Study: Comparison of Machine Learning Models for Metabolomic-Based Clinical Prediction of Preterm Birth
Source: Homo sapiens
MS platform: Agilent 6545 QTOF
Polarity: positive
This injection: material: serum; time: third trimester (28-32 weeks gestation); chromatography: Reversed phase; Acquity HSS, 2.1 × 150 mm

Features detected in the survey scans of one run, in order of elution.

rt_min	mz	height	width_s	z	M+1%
11.75	584.882	6.4e2	15	-	-
11.75	341.265	9.2e2	4	-	-
11.76	315.228	1.5e3	4	-	-
11.76	489.822	5.7e2	13	-	-
11.77	584.380	1.0e3	12	-	-
11.77	385.291	5.2e2	4	-	-
11.78	199.169	2.6e3	4	1	14
11.78	111.116	2.2e3	4	-	-
11.78	332.278	1.7e3	6	1	20
11.78	371.173	6.2e2	4	-	-
11.79	481.348	5.3e2	4	-	-
11.82	489.321	1.2e3	12	-	-
11.83	313.233	1.1e3	4	-	-
11.83	336.310	5.7e2	4	-	-
11.84	359.150	7.2e2	4	-	-
11.84	303.230	6.1e2	3	-	-
11.84	486.843	5.2e2	13	-	-
11.85	297.239	1.4e3	4	1	17
11.91	103.955	2.1e3	91	-	-
11.91	562.367	7.8e2	13	-	-
11.92	335.150	1.4e3	4	1	21
11.92	496.362	8.7e2	3	1	31
11.94	466.533	1.8e3	5	1	32
11.94	473.286	1.8e3	4	1	37
11.96	467.307	6.7e2	10	2	57
11.97	311.254	1.8e3	9	-	-
12.00	355.281	1.2e3	9	-	-
12.01	540.534	3.1e3	6	1	29
12.02	751.457	5.6e2	3	-	-
12.02	475.301	2.5e3	3	1	25
12.02	489.353	1.5e3	3	1	25
12.02	509.380	1.4e3	2	1	30
12.02	498.378	1.2e3	3	1	30
12.02	531.364	7.1e2	3	-	-
12.03	497.283	7.9e2	2	-	-
12.03	327.228	5.5e2	9	-	-
12.03	459.268	4.2e3	2	1	35
12.03	226.951	1.3e3	3	-	-
12.03	487.338	7.8e2	3	-	-
12.03	527.255	5.7e2	2	-	-
12.03	432.331	5.7e2	2	-	-
12.04	326.161	9.9e2	3	-	-
12.04	90.976	9.0e2	3	-	-
12.04	140.068	8.9e2	6	-	-
12.04	415.304	5.7e2	2	-	-
12.04	575.410	5.4e2	7	-	-
12.05	533.379	6.2e2	4	-	-
12.06	537.339	1.0e3	3	-	-
12.06	485.111	1.9e3	3	1	37
12.06	507.291	1.1e3	5	1	28
12.06	475.337	5.8e2	5	-	-
12.07	508.187	8.1e2	3	-	-
12.07	531.381	7.1e2	5	-	-
12.08	530.366	7.3e2	4	-	-
12.10	487.358	6.8e2	7	-	-
12.11	540.354	6.3e2	12	-	-
12.13	124.087	1.4e3	124	-	-
12.14	443.332	6.5e2	7	-	-
12.15	118.122	9.6e2	166	-	-
12.17	105.953	1.0e3	81	-	-
12.17	518.341	5.8e2	11	-	-
12.19	329.247	2.5e3	3	1	22
12.20	373.210	1.5e3	5	1	27
12.20	441.200	6.0e2	5	-	-
12.21	123.091	1.3e3	269	-	-
12.23	563.354	6.8e2	4	-	-
12.24	509.379	5.8e2	6	-	-
12.25	352.177	3.9e3	5	1	17
12.25	311.150	1.5e3	5	-	-
12.31	490.352	2.0e3	4	1	28
12.31	520.580	1.0e3	10	-	-
12.32	85.941	5.7e2	14	-	-
12.35	140.068	1.2e3	3	-	-
12.35	349.210	1.4e3	3	1	24
12.35	508.579	9.6e2	9	-	-
12.35	417.197	6.3e2	4	-	-
12.35	559.395	5.6e2	3	-	-
12.35	451.301	5.3e2	2	-	-
12.36	305.246	3.3e3	3	1	19
12.36	365.160	8.4e2	4	-	-
12.37	429.153	1.0e3	5	-	-
12.39	535.395	7.9e2	5	1	34
12.40	100.956	1.1e3	13	-	-
12.40	115.964	7.6e2	22	-	-
12.40	576.330	7.3e2	4	-	-
12.41	381.203	8.0e2	5	-	-
12.41	101.964	5.8e2	6	-	-
12.42	568.565	6.9e2	10	-	-
12.43	143.959	2.9e3	6	-	-
12.43	684.368	1.0e3	4	-	-
12.43	114.956	7.1e2	17	-	-
12.44	98.961	3.1e3	15	-	-
12.44	99.969	1.4e3	7	-	-
12.44	139.987	1.3e3	6	-	-
12.44	637.304	1.3e3	3	1	40
12.44	140.995	1.1e3	5	-	-
12.44	126.967	7.3e2	14	-	-
12.44	654.330	6.2e2	4	-	-
12.46	548.393	1.2e3	3	1	40
12.47	525.316	1.9e3	3	1	29
12.47	451.301	7.0e2	3	-	-
12.47	507.363	5.5e2	6	-	-
12.48	727.274	4.2e3	2	1	28
12.48	405.153	1.5e3	6	-	-
12.48	489.353	1.7e3	5	1	26
12.48	140.068	1.4e3	5	-	-
12.48	485.320	1.2e3	4	-	-
12.48	559.394	1.0e3	4	1	31
12.48	513.353	9.7e2	3	1	42
12.48	524.602	9.0e2	9	-	-
12.48	511.335	7.2e2	4	-	-
12.48	325.210	6.1e2	3	-	-
12.49	463.338	3.2e3	4	1	21
12.49	557.378	1.5e3	3	1	35
12.49	437.192	1.0e3	7	-	-
12.49	341.159	8.4e2	6	-	-
12.49	281.247	8.0e2	4	-	-
12.49	707.375	6.0e2	3	-	-
12.49	509.319	5.6e2	4	-	-
12.49	90.976	1.0e3	4	-	-
12.49	515.368	6.0e2	5	-	-
12.50	487.338	1.4e3	6	1	31
12.50	531.361	1.2e3	3	1	29
12.50	407.148	6.2e2	6	-	-
12.50	509.380	3.4e3	3	1	23
12.50	561.410	1.2e3	4	-	-
12.51	640.344	6.6e2	3	-	-
12.53	577.369	5.6e2	4	-	-
12.54	381.203	1.3e3	4	-	-
12.54	383.200	5.5e2	4	-	-
12.56	477.353	5.9e2	3	-	-
12.58	140.995	1.0e3	18	-	-
12.59	548.611	8.0e2	12	-	-
12.59	85.941	5.7e2	11	-	-
12.60	145.954	1.2e3	18	-	-
12.63	284.910	1.0e3	10	-	-
12.66	243.884	1.4e3	11	-	-
12.67	480.367	5.3e2	5	-	-
12.68	457.291	6.0e2	4	-	-
12.68	536.611	8.5e2	10	-	-
12.69	245.879	5.9e2	23	-	-
12.73	363.182	3.5e3	3	1	19
12.75	574.408	9.9e2	3	-	-
12.76	558.398	6.8e2	3	1	52
12.77	535.323	5.2e2	4	-	-
12.84	502.387	1.9e3	3	1	27
12.88	514.445	2.6e3	3	1	33
12.89	469.387	2.5e3	3	1	29
12.90	521.418	1.4e3	6	1	34
12.93	582.205	8.8e2	2	1	49
12.93	584.487	1.6e3	2	1	33
12.94	559.129	5.6e2	2	-	-
12.95	613.367	6.5e2	4	-	-
12.95	591.385	2.7e3	3	1	34
12.95	605.377	1.4e3	3	-	-
12.96	489.353	2.5e3	4	1	27
12.96	537.411	2.5e3	3	1	25
12.96	511.335	1.4e3	4	-	-
12.96	559.393	1.4e3	3	1	34
12.96	541.384	1.2e3	5	1	42
12.96	635.484	6.3e2	4	-	-
12.97	90.976	2.0e3	5	-	-
12.97	543.399	8.4e2	5	1	30
12.97	586.502	2.9e3	4	1	27
12.97	107.966	1.1e3	96	-	-
12.97	401.135	8.8e2	3	-	-
12.97	675.377	7.2e2	3	1	41
12.97	659.375	5.4e2	4	-	-
12.97	633.467	5.4e2	5	-	-
12.98	515.369	2.5e3	4	1	28
12.98	437.192	1.2e3	7	1	26
12.98	493.325	1.1e3	5	1	30
12.98	449.140	9.2e2	5	-	-
12.98	539.367	8.9e2	6	1	31
12.98	140.068	1.2e3	6	-	-
12.98	243.941	1.1e3	95	-	-
12.98	537.351	7.9e2	5	-	-
13.00	226.951	3.2e3	6	-	-
13.01	158.963	1.8e3	7	-	-
13.01	517.384	7.7e2	5	-	-
13.03	395.219	3.9e3	8	1	20
13.03	407.331	6.6e2	8	-	-
13.03	471.306	6.2e2	3	-	-
13.05	406.328	2.7e3	8	-	-
13.06	139.987	5.3e2	4	-	-
13.06	514.445	2.1e3	4	1	35
13.07	184.985	3.2e3	4	-	-
13.07	469.387	6.3e2	6	-	-
13.07	429.403	5.4e2	4	-	-
13.07	145.954	5.4e2	6	-	-
13.10	140.068	1.1e3	6	-	-
13.11	489.353	1.6e3	4	1	28
13.11	493.325	5.5e2	3	-	-
13.11	615.458	1.0e3	4	-	-
13.11	617.473	9.6e2	4	1	45
13.11	511.335	5.9e2	3	-	-
13.12	557.378	1.5e3	3	1	35
13.12	90.976	1.0e3	5	-	-
13.12	589.442	7.8e2	4	1	36
13.12	457.325	6.0e2	3	-	-
13.12	561.411	5.4e2	3	-	-
13.12	535.333	9.3e2	4	1	32
13.12	517.384	6.8e2	9	-	-
13.12	541.384	6.6e2	3	-	-
13.13	463.374	5.6e2	3	-	-
13.13	607.391	2.9e3	3	1	27
13.13	558.471	7.1e2	4	-	-
13.13	517.347	6.7e2	2	-	-
13.14	586.502	1.8e3	4	1	33
13.14	339.182	1.3e3	9	1	26
13.14	407.169	7.3e2	8	-	-
13.14	294.938	5.6e2	15	-	-
13.20	578.403	1.0e3	3	1	39
13.22	460.268	1.1e3	30	-	-
13.39	563.426	9.3e2	5	1	31
13.47	409.234	1.0e3	3	-	-
13.65	103.955	2.3e3	98	-	-
13.68	365.135	1.1e3	96	-	-
13.69	483.306	1.2e3	4	-	-
13.74	146.980	3.9e3	96	-	-
13.92	122.096	5.3e2	105	-	-
14.04	388.210	5.9e2	27	-	-
14.06	640.549	1.0e3	4	1	46
14.07	617.473	2.4e3	4	1	34
14.07	450.210	5.7e2	4	-	-
14.07	519.401	3.5e3	3	1	27
14.07	542.476	2.6e3	3	1	33
14.08	382.223	9.2e2	5	-	-
14.08	341.197	7.3e2	5	-	-
14.18	441.403	5.7e2	6	-	-
14.33	105.953	1.0e3	92	-	-
14.39	413.265	5.6e2	5	-	-
14.45	393.296	8.6e2	5	-	-
14.54	629.233	1.3e3	5	1	46
14.54	299.138	2.2e3	6	-	-
14.54	583.252	6.0e2	6	-	-
14.55	284.114	1.6e3	5	1	25
14.55	607.250	1.0e3	5	1	40
14.55	283.107	9.5e2	5	-	-
14.55	581.237	6.7e2	4	-	-
14.56	641.188	1.0e3	7	1	38
14.57	584.261	1.8e3	8	-	-
14.65	494.564	7.9e2	73	1	31
14.67	339.344	6.1e2	8	-	-
14.69	338.340	1.9e3	7	-	-
14.71	142.991	1.8e3	15	-	-
14.71	84.945	1.4e3	15	-	-
14.72	188.978	1.1e3	14	-	-
14.72	128.963	1.1e3	16	-	-
14.72	113.947	8.4e2	15	-	-
14.72	116.952	1.7e3	13	-	-
14.72	138.980	1.1e3	9	-	-
14.72	205.969	6.4e2	10	-	-
14.73	126.967	2.8e3	16	-	-
14.74	71.990	7.6e2	8	-	-
14.74	75.945	7.2e2	13	-	-
14.74	453.783	5.3e2	12	-	-
14.75	114.956	4.1e3	13	-	-
14.75	87.936	1.3e3	12	-	-
14.75	111.020	1.2e3	11	-	-
14.75	116.971	6.6e2	12	-	-
14.75	70.495	5.8e2	8	-	-
14.75	160.949	3.2e3	11	-	-
14.75	115.964	3.1e3	12	-	-
14.75	245.879	2.5e3	15	-	-
14.75	101.964	1.9e3	15	-	-
14.75	162.945	1.1e3	11	-	-
14.75	102.954	6.8e2	14	-	-
14.75	494.810	5.5e2	11	-	-
14.75	86.941	5.3e2	14	-	-
14.76	92.503	1.5e3	8	-	-
14.76	125.972	8.1e2	13	-	-
14.76	112.018	5.8e2	11	-	-
14.76	91.008	2.1e3	8	-	-
14.76	286.906	1.9e3	15	1	20
14.76	92.006	1.1e3	7	-	-
14.76	244.885	9.9e2	14	-	-
14.76	246.880	5.5e2	15	-	-
14.77	70.991	4.0e3	8	-	-
14.77	85.941	2.7e3	14	-	-
14.77	124.964	2.3e3	8	-	-
14.77	141.983	1.5e3	13	-	-
14.77	78.999	1.0e3	8	-	-
14.77	57.934	7.5e2	13	-	-
14.78	285.911	7.1e2	14	-	-
14.78	100.075	6.3e2	8	-	-
14.78	147.952	5.4e2	17	-	-
14.79	117.959	1.1e3	14	-	-
14.80	299.257	5.6e2	12	-	-
14.81	281.247	1.7e3	10	1	21
14.88	614.533	6.2e2	6	-	-
14.90	317.267	8.6e2	10	-	-
14.91	653.427	2.2e3	12	1	29
14.91	619.489	1.7e3	10	1	36
14.93	655.424	7.7e2	12	-	-
14.95	252.972	5.8e2	25	-	-
15.06	365.135	1.0e3	2	-	-
15.06	441.296	9.4e2	2	-	-
15.06	91.504	7.0e2	2	-	-
15.06	118.122	5.8e2	6	-	-
15.06	881.754	6.4e2	2	1	59
15.07	226.951	8.1e2	1	-	-
16.91	959.962	5.6e2	207	-	-
